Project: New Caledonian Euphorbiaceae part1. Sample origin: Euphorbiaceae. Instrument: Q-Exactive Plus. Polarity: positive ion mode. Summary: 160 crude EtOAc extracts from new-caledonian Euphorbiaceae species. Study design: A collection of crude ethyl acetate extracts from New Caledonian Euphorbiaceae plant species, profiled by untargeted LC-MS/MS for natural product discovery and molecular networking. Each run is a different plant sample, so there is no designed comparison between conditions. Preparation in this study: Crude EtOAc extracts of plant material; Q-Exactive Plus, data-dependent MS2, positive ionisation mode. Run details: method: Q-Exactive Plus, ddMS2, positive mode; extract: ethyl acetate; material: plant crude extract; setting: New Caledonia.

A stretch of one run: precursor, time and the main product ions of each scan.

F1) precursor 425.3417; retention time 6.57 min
95.0858 100; 121.1013 90; 109.1014 83; 175.1480 82; 107.0857 81; 189.1636 62; 135.1167 58; 119.0856 56; 147.1167 49; 133.1011 47; 161.1324 47; 203.1793 44; 149.1323 41; 81.0704 36

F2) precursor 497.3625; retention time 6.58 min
133.1011 100; 203.1791 96; 95.0859 92; 109.1013 86; 189.1638 85; 121.1014 76; 107.0858 74; 135.1169 72; 201.1636 66; 147.1165 59; 497.3641 57; 119.0855 55; 81.0703 55; 187.1478 54

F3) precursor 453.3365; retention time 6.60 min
221.1537 100; 453.3377 77; 107.0859 73; 95.0860 62; 203.1793 44; 407.3316 40; 149.1327 40; 175.1483 39; 189.1639 37; 63.9413 33; 121.1014 33; 133.1013 31; 203.1428 31; 119.0859 31

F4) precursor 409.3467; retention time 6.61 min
95.0859 100; 107.0858 75; 121.1012 59; 109.1014 58; 177.1637 57; 81.0703 43; 189.1637 43; 149.1323 41; 175.1482 35; 133.1012 34; 205.1586 32; 119.0857 32; 187.1479 32; 135.1167 31

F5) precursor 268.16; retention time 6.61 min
221.1170 100; 222.1204 26; 137.0596 11; 203.1064 9; 239.1275 7; 163.0752 6; 179.0701 3; 165.0545 3; 193.1222 2; 175.0754 2; 204.1099 2; 240.1308 2

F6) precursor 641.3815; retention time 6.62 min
641.3814 100; 187.0365 92; 477.3348 18; 188.0405 14; 478.3370 10; 206.9175 2

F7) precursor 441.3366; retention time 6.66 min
95.0859 100; 109.1015 81; 203.1791 80; 121.1014 70; 205.1586 65; 107.0857 63; 187.1480 63; 204.1827 61; 147.1167 55; 135.1167 54; 69.0705 54; 81.0703 52; 119.0856 48; 123.1169 44

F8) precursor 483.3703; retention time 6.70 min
95.0858 100; 81.0703 91; 109.1013 51; 67.0548 50; 69.0704 32; 83.0859 28; 121.1013 24; 135.1167 22; 55.0549 20; 97.1015 20; 123.1167 20; 93.0702 18; 107.0858 15; 149.1323 12

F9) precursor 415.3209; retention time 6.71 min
191.1429 100; 95.0859 96; 135.1167 74; 121.1012 71; 173.1323 69; 177.1274 66; 149.1323 64; 109.1014 60; 107.0857 59; 147.1168 58; 159.1167 58; 81.0704 56; 133.1012 54; 205.1585 49

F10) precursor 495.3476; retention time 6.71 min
201.1636 100; 95.0859 99; 109.1015 84; 119.0857 81; 133.1011 77; 107.0858 70; 189.1638 67; 159.1169 66; 187.1482 66; 121.1013 65; 147.1169 65; 145.1010 55; 81.0704 55; 199.1480 54

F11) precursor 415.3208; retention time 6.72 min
191.1429 100; 95.0859 90; 135.1168 75; 121.1013 66; 109.1014 64; 173.1324 63; 177.1273 61; 149.1324 60; 159.1168 57; 147.1167 56; 107.0858 55; 81.0703 52; 133.1012 51; 119.0856 41

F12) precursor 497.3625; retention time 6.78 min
497.3614 100; 201.1637 58; 95.0859 50; 109.1014 39; 191.1794 35; 119.0857 34; 133.1013 34; 189.1636 34; 135.1170 28; 121.1013 28; 187.1480 26; 203.1795 26; 107.0858 25; 147.1175 24

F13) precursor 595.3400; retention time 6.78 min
529.2829 100; 511.2720 70; 531.2984 45; 495.2407 33; 496.2477 21; 480.2171 21; 530.2867 16; 512.2747 10; 513.2523 8; 532.3020 6; 494.2320 5; 571.3278 5; 64.0027 4; 497.2533 3

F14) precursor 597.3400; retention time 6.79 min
531.2799 100; 513.2689 78; 530.2861 45; 533.2950 44; 512.2753 40; 497.2389 35; 532.2963 30; 482.2136 23; 496.2427 22; 498.2448 21; 514.2682 13; 481.2199 12; 495.2365 8; 529.2817 7

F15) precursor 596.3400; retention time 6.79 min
529.2827 100; 511.2719 71; 531.2924 64; 530.2864 57; 512.2756 43; 496.2456 43; 495.2404 40; 513.2667 32; 532.3014 27; 480.2175 25; 497.2455 17; 533.2947 15; 481.2185 12; 494.2300 8

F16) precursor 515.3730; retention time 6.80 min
189.1637 100; 469.3675 97; 201.1636 69; 203.1794 45; 205.1583 36; 373.2744 35; 95.0858 31; 147.1166 31; 135.1167 31; 187.1479 28; 133.1012 27; 119.0855 26; 255.2099 24; 107.0858 22

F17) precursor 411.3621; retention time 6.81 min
95.0859 100; 163.1480 88; 107.0858 73; 121.1013 73; 109.1014 70; 189.1637 64; 135.1168 62; 149.1324 62; 81.0703 57; 119.0857 45; 161.1323 44; 177.1636 43; 203.1794 42; 133.1011 41

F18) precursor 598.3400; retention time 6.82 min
531.2791 100; 513.2680 85; 532.2810 73; 533.2916 61; 514.2702 56; 497.2362 46; 498.2415 42; 534.2966 31; 482.2134 29; 515.2666 22; 499.2443 15; 483.2147 15; 496.2322 8; 535.2960 7

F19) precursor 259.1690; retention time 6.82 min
213.1635 100; 171.1165 16; 157.1010 11; 259.1688 11; 214.1669 9; 145.1011 9; 107.0857 7; 175.1114 7; 143.0853 7; 119.0856 7; 231.1738 6; 131.0855 5; 81.0703 5; 185.1321 4

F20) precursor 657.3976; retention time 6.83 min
597.3758 100; 657.3929 37; 579.3624 16; 598.3768 13; 463.3394 11; 403.3154 6; 597.2858 5; 203.0312 3; 580.3630 3; 231.8638 3; 236.2909 2; 207.2594 2

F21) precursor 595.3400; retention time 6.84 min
529.2831 100; 511.2725 88; 531.2987 47; 495.2415 34; 496.2476 25; 480.2170 20; 530.2866 13; 512.2763 12; 513.2842 8; 494.2342 7; 532.3006 5; 303.0894 3; 571.3229 3; 481.2194 3

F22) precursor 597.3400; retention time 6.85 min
531.2791 100; 513.2678 89; 530.2855 54; 533.2943 46; 497.2378 44; 512.2751 41; 532.2981 28; 496.2413 25; 482.2130 23; 514.2697 19; 498.2439 18; 481.2204 16; 529.2836 10; 515.2808 9

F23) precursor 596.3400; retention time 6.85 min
529.2823 100; 511.2714 80; 531.2923 65; 530.2858 55; 512.2743 47; 495.2402 41; 496.2461 39; 513.2681 37; 532.3008 26; 480.2165 25; 497.2438 19; 481.2189 12; 533.2949 12; 494.2314 9

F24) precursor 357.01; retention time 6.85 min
357.0106 100; 341.9870 38; 340.9934 5; 342.9897 3; 64.0389 2; 313.9913 1; 268.9943 1

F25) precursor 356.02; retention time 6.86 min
339.9899 100; 356.0168 93; 341.9872 54; 340.9935 33; 266.9969 4; 311.9946 3; 320.0439 2; 339.9584 2

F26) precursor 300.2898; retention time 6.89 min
62.0607 100; 57.0706 14; 283.2628 10; 71.0861 10; 95.0859 8; 85.1017 7; 282.2786 5; 109.1015 4; 255.2107 4; 83.0861 3; 69.0705 3; 81.0705 3; 67.0549 3

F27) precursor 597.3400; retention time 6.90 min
531.2796 100; 513.2677 80; 530.2854 46; 533.2953 40; 497.2398 36; 512.2750 35; 532.2933 28; 496.2426 26; 482.2140 26; 498.2444 21; 481.2215 15; 514.2709 12; 529.2847 8; 534.2952 7

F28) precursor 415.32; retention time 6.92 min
135.1168 100; 177.1273 58; 95.0859 54; 195.1380 49; 121.1013 47; 133.1012 46; 109.1014 45; 107.0858 44; 147.1168 39; 159.1167 29; 201.1637 29; 149.1324 26; 81.0704 26; 161.1325 25

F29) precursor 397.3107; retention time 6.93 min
201.1640 100; 159.1170 61; 95.0860 49; 109.1015 43; 147.1169 41; 133.1013 39; 173.1326 38; 145.1013 37; 135.1170 35; 187.1483 35; 203.1796 33; 121.1015 32; 107.0859 29; 81.0704 26

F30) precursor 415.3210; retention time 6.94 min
135.1168 100; 177.1273 55; 95.0859 49; 195.1378 49; 133.1012 45; 109.1014 44; 121.1012 43; 107.0858 41; 147.1167 34; 119.0856 26; 149.1324 26; 159.1167 25; 81.0704 25; 161.1323 22

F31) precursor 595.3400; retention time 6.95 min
529.2823 100; 511.2716 74; 531.2976 54; 465.2661 48; 467.2822 39; 495.2392 31; 457.2600 29; 480.2169 22; 496.2467 21; 294.0759 18; 530.2872 16; 450.2441 14; 451.2505 11; 485.2924 10

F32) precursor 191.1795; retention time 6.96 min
191.1794 100; 121.1014 72; 95.0859 68; 135.1169 60; 107.0858 35; 109.1015 33; 69.0705 23; 93.0703 18; 149.1325 17; 83.0860 13; 81.0704 11; 97.1015 9; 123.1172 6; 55.0550 5

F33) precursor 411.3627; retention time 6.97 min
163.1481 100; 95.0859 87; 149.1325 61; 107.0858 60; 121.1013 57; 189.1637 53; 109.1015 49; 203.1794 47; 81.0704 45; 135.1168 42; 177.1638 40; 175.1482 29; 119.0856 26; 191.1794 25

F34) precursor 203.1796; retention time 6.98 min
203.1796 100; 133.1013 66; 147.1169 62; 119.0858 46; 95.0860 43; 161.1326 34; 109.1015 33; 105.0702 28; 107.0859 22; 121.1014 17; 81.0705 14; 69.0706 10; 175.1483 10; 93.0703 8

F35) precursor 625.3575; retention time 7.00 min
251.1257 100; 379.2096 85; 265.1414 80; 269.1363 80; 383.2043 47; 365.1938 35; 493.2777 20; 63.9392 15; 155.0679 14; 137.0576 11; 497.2726 9; 266.1442 8; 63.9429 7; 380.2129 7

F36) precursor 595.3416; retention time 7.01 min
467.2835 100; 449.2354 77; 294.0761 48; 465.2679 39; 262.0858 32; 451.2507 29; 280.0974 26; 261.0788 20; 450.2418 17; 245.0473 16; 463.2498 15; 281.1053 15; 447.2234 14; 432.1962 12

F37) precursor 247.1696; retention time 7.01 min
201.1642 100; 133.1015 50; 177.0913 37; 159.1172 33; 119.0859 33; 145.1015 31; 107.0861 20; 173.1326 17; 95.0861 17; 131.0859 14; 105.0704 13; 121.1017 12; 93.0704 12; 63.9499 12

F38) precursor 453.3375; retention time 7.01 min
201.1643 100; 121.1015 90; 95.0862 89; 119.0859 81; 107.0860 75; 109.1016 74; 133.1016 72; 175.1485 68; 63.9713 60; 149.1327 56; 187.1483 55; 159.1172 54; 173.1330 52; 135.1174 52

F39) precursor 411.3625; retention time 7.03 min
95.0860 100; 163.1482 84; 107.0859 66; 121.1014 59; 109.1015 49; 149.1326 48; 189.1638 40; 135.1169 38; 81.0705 37; 175.1482 29; 177.1639 26; 161.1326 26; 93.0704 26; 203.1793 26

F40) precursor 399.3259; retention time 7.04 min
95.0858 100; 109.1013 92; 121.1012 72; 107.0857 59; 81.0703 47; 119.0856 45; 147.1167 44; 135.1167 42; 133.1010 40; 161.1323 39; 177.1637 38; 149.1324 37; 175.1479 29; 123.1169 28

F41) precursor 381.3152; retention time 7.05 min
95.0858 100; 161.1322 80; 107.0857 78; 121.1012 78; 109.1013 71; 175.1479 67; 119.0856 63; 135.1167 62; 81.0703 61; 147.1166 56; 133.1011 55; 93.0702 48; 149.1323 46; 163.1480 40

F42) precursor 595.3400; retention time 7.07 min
467.2828 100; 449.2353 63; 529.2831 55; 294.0758 51; 465.2662 44; 511.2714 36; 63.9087 33; 531.2994 28; 451.2499 27; 450.2389 21; 262.0854 20; 280.0966 20; 495.2378 20; 281.1046 16

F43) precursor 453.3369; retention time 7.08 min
81.0704 100; 95.0860 97; 201.1639 90; 107.0858 87; 133.1012 86; 175.1482 84; 121.1014 82; 109.1015 81; 187.1481 69; 135.1167 63; 119.0858 62; 189.1638 57; 147.1170 54; 295.2419 53

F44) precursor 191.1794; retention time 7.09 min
191.1792 100; 135.1167 81; 121.1013 75; 95.0858 72; 109.1013 48; 107.0857 44; 93.0702 25; 69.0705 25; 149.1323 23; 83.0859 17; 81.0702 14; 97.1015 12; 64.0547 9; 55.0550 8

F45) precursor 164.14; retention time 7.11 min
164.1432 100; 113.9638 91; 72.9376 24; 131.9742 22; 90.9480 9; 99.9484 3; 107.0857 2; 115.9432 2; 133.9538 2; 64.0691 2

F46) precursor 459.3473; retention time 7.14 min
121.1013 100; 95.0860 98; 107.0859 88; 109.1015 77; 191.1431 69; 133.1013 63; 81.0704 49; 147.1170 47; 135.1168 43; 123.1170 37; 119.0857 37; 159.1168 32; 161.1323 31; 173.1326 31

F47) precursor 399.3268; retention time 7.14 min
95.0859 100; 177.1637 78; 109.1014 74; 121.1013 70; 135.1168 47; 107.0858 46; 203.1430 39; 203.1794 38; 81.0704 35; 133.1012 34; 149.1325 32; 147.1168 27; 137.1325 27; 123.1170 25

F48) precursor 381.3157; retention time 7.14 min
95.0859 100; 121.1014 64; 109.1014 63; 107.0858 55; 133.1012 46; 203.1794 46; 135.1168 45; 147.1168 43; 81.0704 42; 161.1325 35; 119.0857 31; 149.1325 29; 189.1639 27; 159.1167 27

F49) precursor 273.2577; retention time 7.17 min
163.1480 100; 149.1324 35; 69.0705 27; 109.1014 25; 95.0858 25; 107.0858 22; 121.1013 22; 81.0703 20; 135.1169 14; 191.1791 13; 93.0702 12; 123.1168 10; 161.1326 10; 147.1168 9

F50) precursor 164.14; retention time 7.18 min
164.1432 100; 113.9639 84; 72.9377 21; 131.9742 20; 90.9481 9; 107.0858 3; 99.9484 3; 115.9431 2; 154.9901 2

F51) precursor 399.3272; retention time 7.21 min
95.0859 100; 177.1638 86; 109.1014 80; 121.1013 70; 135.1168 46; 147.1169 42; 107.0857 39; 81.0704 38; 149.1325 38; 203.1433 36; 203.1794 35; 133.1012 33; 161.1323 26; 127.1116 26

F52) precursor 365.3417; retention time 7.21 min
69.0705 100; 83.0860 81; 97.1015 73; 95.0859 61; 81.0704 59; 57.0706 52; 71.0861 42; 55.0550 41; 109.1014 33; 67.0548 31; 111.1171 23; 121.1013 18; 85.1017 17; 123.1169 14

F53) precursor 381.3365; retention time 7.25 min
95.0859 100; 81.0704 82; 109.1014 59; 67.0548 46; 69.0705 36; 123.1169 30; 83.0860 28; 121.1013 27; 97.1015 26; 135.1168 24; 107.0858 17; 93.0702 15; 55.0549 14; 345.3154 12

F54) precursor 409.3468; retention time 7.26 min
95.0859 100; 99.0808 75; 109.1014 57; 121.1013 44; 107.0858 38; 135.1168 36; 81.0704 33; 147.1167 31; 187.1480 30; 133.1012 29; 159.1169 26; 201.1636 26; 173.1323 26; 69.0705 24

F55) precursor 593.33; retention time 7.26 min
527.2668 100; 509.2556 63; 529.2822 47; 493.2244 23; 478.2011 22; 528.2698 16; 494.2315 12; 511.2379 10; 570.3234 10; 510.2604 9; 492.2163 7; 530.2853 7; 569.3125 7; 448.2283 3

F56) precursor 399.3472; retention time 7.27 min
95.0859 100; 81.0704 78; 109.1015 73; 64.0390 71; 121.1014 46; 67.0549 40; 107.0861 38; 69.0705 37; 135.1170 36; 123.1174 35; 97.1015 32; 149.1327 31; 159.1167 26; 147.1169 25

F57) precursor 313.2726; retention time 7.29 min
57.0704 100; 71.0859 80; 85.1014 42; 95.0856 39; 57.0340 29; 81.0701 26; 83.0857 21; 109.1011 16; 69.0702 15; 67.0547 14; 97.1011 13; 313.2729 11; 55.0548 8; 123.1165 7

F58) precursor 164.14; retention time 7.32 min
164.1434 100; 113.9639 81; 72.9377 21; 131.9743 20; 90.9482 8; 107.0858 3; 99.9484 2; 115.9433 2; 133.9536 2; 154.9902 2; 135.1043 2

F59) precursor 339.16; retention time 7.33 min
191.0010 100; 176.9854 54; 187.0061 34; 172.9904 23; 159.0111 20; 171.0112 20; 205.0170 19; 201.0217 19; 189.0057 18; 173.0267 18; 227.0372 18; 185.0269 16; 169.0320 16; 132.9956 15

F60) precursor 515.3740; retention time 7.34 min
189.1638 100; 469.3677 96; 201.1637 91; 63.8964 54; 203.1792 51; 135.1168 50; 205.1588 45; 147.1169 39; 187.1479 38; 95.0859 37; 119.0856 37; 133.1013 36; 121.1012 34; 373.2720 33

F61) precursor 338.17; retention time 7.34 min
189.0056 100; 174.9899 55; 185.0109 40; 191.0008 33; 170.9951 32; 169.0159 24; 157.0159 22; 203.0209 21; 199.0265 20; 176.9851 18; 131.0002 17; 167.0365 17; 225.0417 17; 171.0314 16

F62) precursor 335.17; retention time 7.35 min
333.1512 100; 335.1672 70; 331.1357 48; 283.1151 24; 237.0577 19; 255.0667 18; 329.1192 12; 281.0994 11; 72.9377 9; 285.1299 8; 90.9482 8; 215.0532 7; 241.0502 7; 55.9350 6

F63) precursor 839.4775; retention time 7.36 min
365.1938 100; 251.1256 94; 269.1360 28; 479.2621 27; 383.2044 23; 366.1971 10; 497.2735 9; 137.0575 8; 593.3320 7; 252.1293 6; 64.0876 6; 155.0677 5; 480.2657 4; 611.3391 2

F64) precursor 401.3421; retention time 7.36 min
85.0654 100; 95.0860 44; 107.0859 44; 121.1015 29; 109.1016 28; 81.0705 25; 163.1483 23; 135.1169 23; 93.0704 19; 161.1326 19; 71.0498 19; 149.1326 16; 133.1013 13; 119.0858 13

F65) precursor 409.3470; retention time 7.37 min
203.1795 100; 95.0859 100; 109.1015 69; 121.1013 62; 107.0859 60; 135.0805 59; 163.1481 57; 175.1481 52; 149.1325 50; 187.1481 49; 81.0704 46; 133.1013 45; 189.1637 45; 135.1169 43

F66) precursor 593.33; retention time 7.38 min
463.2514 100; 447.2193 99; 465.2682 88; 448.2266 74; 449.2346 45; 279.0890 39; 529.2810 27; 445.2043 27; 245.0470 26; 461.2354 23; 430.1793 18; 278.0808 18; 466.2714 16; 464.2537 16

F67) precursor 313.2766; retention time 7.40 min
57.0711 100; 71.0868 81; 85.1025 40; 95.0868 39; 57.0347 34; 81.0712 25; 83.0868 21; 109.1026 19; 69.0712 18; 67.0554 13; 97.1025 11; 313.2778 10; 55.0555 10; 123.1182 8

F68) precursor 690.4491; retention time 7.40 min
97.0657 100; 64.0172 25; 129.0919 21; 69.0709 18; 115.0759 14; 55.0188 9; 64.0203 3

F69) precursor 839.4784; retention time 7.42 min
365.1943 100; 251.1259 90; 269.1364 33; 479.2630 27; 383.2049 21; 366.1975 12; 497.2762 9; 137.0578 7; 252.1291 6; 329.1787 6; 593.3315 6; 155.0679 5; 509.2711 5; 480.2653 4

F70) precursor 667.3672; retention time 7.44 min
251.1253 100; 379.2091 71; 265.1409 62; 365.1937 59; 311.1465 54; 197.0784 32; 425.2143 22; 493.2791 17; 63.9517 17; 137.0573 10; 380.2123 7; 479.2591 6; 312.1487 5; 252.1285 5

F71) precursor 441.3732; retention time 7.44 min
95.0860 100; 109.1015 73; 81.0704 61; 121.1014 57; 123.1170 54; 137.1325 52; 107.0859 46; 135.1169 45; 149.1326 41; 163.1480 28; 191.1793 27; 69.0705 24; 147.1170 21; 119.0858 21

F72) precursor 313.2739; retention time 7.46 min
57.0706 100; 71.0861 72; 85.1016 43; 95.0858 35; 57.0342 29; 81.0704 26; 83.0860 20; 109.1014 18; 69.0705 15; 67.0548 14; 63.9852 11; 313.2751 11; 97.1014 10; 55.0549 9

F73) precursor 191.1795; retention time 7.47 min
191.1794 100; 121.1013 73; 95.0859 73; 135.1168 67; 107.0858 44; 109.1014 41; 69.0705 25; 93.0702 22; 149.1325 18; 83.0860 14; 81.0704 13; 97.1016 11; 55.0550 8; 123.1169 8

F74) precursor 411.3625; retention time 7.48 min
95.0859 100; 109.1014 60; 135.1168 51; 121.1013 43; 175.1481 42; 189.1637 40; 81.0703 40; 107.0858 39; 149.1325 32; 161.1324 31; 203.1792 28; 123.1169 27; 163.1480 25; 147.1166 25

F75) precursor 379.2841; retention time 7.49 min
81.0703 100; 95.0859 88; 67.0548 74; 109.1014 43; 69.0705 26; 93.0703 21; 123.1170 18; 83.0860 16; 107.0857 16; 79.0547 15; 121.1012 15; 55.0549 13; 97.1015 12; 133.1011 11

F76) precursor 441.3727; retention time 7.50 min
95.0859 100; 109.1015 91; 163.1481 83; 123.1169 57; 149.1325 55; 81.0704 54; 135.1170 50; 121.1014 49; 107.0859 45; 189.1638 33; 137.1324 32; 69.0705 30; 191.1794 29; 161.1323 28

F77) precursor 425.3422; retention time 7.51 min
95.0859 100; 121.1013 73; 109.1015 66; 107.0858 66; 81.0704 56; 135.1167 56; 147.1168 52; 187.1481 49; 119.0856 48; 205.1586 47; 201.1636 47; 163.1479 47; 161.1325 45; 149.1324 43

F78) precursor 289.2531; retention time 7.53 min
137.0963 100; 95.0860 96; 109.1016 76; 81.0705 70; 123.1171 69; 109.0652 57; 111.0809 53; 69.0706 50; 121.1014 49; 149.1326 48; 135.1170 40; 289.2531 39; 137.1325 36; 151.1119 33

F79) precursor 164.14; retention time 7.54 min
164.1440 100; 113.9643 74; 72.9380 20; 131.9748 18; 90.9485 8; 107.0861 2; 99.9489 2; 133.9540 2; 115.9436 2

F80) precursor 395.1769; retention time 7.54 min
98.0973 100; 311.1186 55; 182.1548 17; 312.1215 5; 81.0707 4; 57.0708 4; 95.0863 3; 109.1021 3; 69.0708 3; 83.0864 2; 96.0817 2; 395.1751 2; 99.1006 2; 121.1021 2

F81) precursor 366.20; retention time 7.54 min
189.0065 100; 174.9908 56; 203.0222 35; 185.0114 34; 199.0276 18; 181.0529 18; 167.0376 16; 170.9957 16; 131.0011 15; 157.0163 14; 195.0687 13; 95.0863 13; 143.0008 12; 153.0215 11

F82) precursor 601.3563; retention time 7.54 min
285.0406 100; 81.0708 13; 341.1036 12; 286.0442 7; 465.2300 5; 353.1038 4; 95.0865 4; 69.0708 3; 64.0256 2; 273.0405 2

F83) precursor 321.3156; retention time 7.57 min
69.0705 100; 83.0860 92; 95.0859 89; 97.1016 73; 81.0704 71; 109.1014 52; 55.0549 43; 57.0706 43; 67.0548 38; 135.1169 37; 121.1014 36; 111.1169 27; 71.0861 26; 93.0702 26

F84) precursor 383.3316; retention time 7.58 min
109.1015 100; 95.0859 93; 121.1014 65; 383.3302 61; 149.1325 59; 81.0703 52; 123.1170 49; 135.1167 47; 107.0858 47; 161.1325 39; 163.1478 37; 147.1170 34; 93.0703 28; 119.0856 26

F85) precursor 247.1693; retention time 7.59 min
201.1637 100; 133.1012 55; 177.0909 44; 119.0857 38; 159.1167 37; 145.1011 27; 107.0858 25; 173.1323 21; 95.0859 20; 131.0855 15; 93.0702 14; 105.0702 13; 121.1013 13; 147.1166 12

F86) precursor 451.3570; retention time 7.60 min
149.1324 100; 163.1480 95; 95.0859 64; 107.0858 60; 135.1167 59; 255.2104 50; 81.0704 49; 215.1792 42; 121.1012 42; 133.1012 40; 109.1013 36; 241.1950 35; 203.1792 34; 159.1171 32

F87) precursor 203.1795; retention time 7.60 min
147.1167 100; 203.1793 99; 133.1011 75; 119.0856 59; 161.1324 51; 95.0858 35; 105.0701 31; 109.1013 27; 107.0857 19; 57.0705 14; 69.0704 13; 121.1014 13; 81.0703 11; 175.1481 9

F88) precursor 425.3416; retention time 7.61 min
95.0858 100; 121.1012 92; 179.1428 83; 109.1013 81; 161.1322 77; 135.1167 68; 107.0857 68; 137.0960 55; 119.0856 55; 187.1480 49; 81.0704 47; 69.0704 46; 147.1167 44; 137.1323 39

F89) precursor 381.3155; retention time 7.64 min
161.1323 100; 95.0858 51; 175.1481 46; 109.1014 46; 121.1013 42; 107.0857 41; 81.0703 36; 133.1011 34; 119.0856 33; 159.1166 31; 147.1168 31; 135.1168 30; 105.0701 30; 149.1323 29

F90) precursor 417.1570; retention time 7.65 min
417.1566 100; 98.0968 26; 182.1538 10; 236.0096 5; 65.0603 2; 400.1264 1; 65.0566 1; 81.0706 1; 336.1679 1; 69.0704 1; 121.1015 1; 95.0857 1; 99.1000 1; 183.1562 1

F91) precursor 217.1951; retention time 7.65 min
217.1949 100; 161.1324 68; 109.1014 67; 95.0859 54; 147.1168 50; 121.1013 49; 107.0858 40; 133.1012 31; 105.0701 29; 81.0703 28; 119.0856 27; 123.1170 26; 135.1167 24; 175.1482 19
